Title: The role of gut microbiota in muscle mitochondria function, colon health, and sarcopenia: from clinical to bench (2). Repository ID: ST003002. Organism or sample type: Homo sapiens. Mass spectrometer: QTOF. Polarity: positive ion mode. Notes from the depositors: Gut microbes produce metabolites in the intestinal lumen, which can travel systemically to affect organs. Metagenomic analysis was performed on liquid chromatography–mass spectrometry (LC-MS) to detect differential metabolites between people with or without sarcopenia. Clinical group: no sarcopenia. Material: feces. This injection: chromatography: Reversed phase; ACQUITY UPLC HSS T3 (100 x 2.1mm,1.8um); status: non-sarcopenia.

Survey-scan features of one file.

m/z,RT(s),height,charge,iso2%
175.028,288,3.1e2,-,-
321.145,289,5.2e2,-,-
261.101,290,3.9e2,-,-
267.158,291,2.9e2,-,-
211.133,291,3.4e2,-,-
463.287,291,3.1e2,-,-
114.948,291,2.8e2,-,-
113.060,292,3.2e2,-,-
321.168,293,2.6e2,-,-
444.241,294,4.8e2,-,-
130.159,294,4.2e2,-,-
232.094,295,1.3e3,-,-
336.253,295,3.7e2,-,-
95.086,295,3.7e2,-,-
240.122,296,1.3e3,-,-
403.162,296,1.2e3,-,-
665.352,296,6.0e2,-,-
194.081,296,5.6e2,-,-
99.980,296,4.0e2,-,-
255.065,297,8.5e2,-,-
308.221,297,6.1e2,-,-
608.315,297,3.6e2,-,-
378.209,298,9.6e2,-,-
351.190,298,4.9e2,-,-
607.311,299,7.3e2,-,-
235.131,299,6.3e2,-,-
95.086,299,3.5e2,-,-
107.967,300,3.1e2,-,-
85.065,300,3.0e2,-,-
262.981,300,5.7e2,-,-
277.141,300,3.4e2,-,-
309.206,301,9.6e2,-,-
99.044,301,3.8e2,-,-
221.115,301,3.4e2,-,-
104.993,302,5.8e2,-,-
349.198,302,5.0e2,-,-
181.123,302,4.8e2,-,-
385.175,302,2.8e2,-,-
337.162,303,3.1e2,-,-
225.148,303,6.4e2,-,-
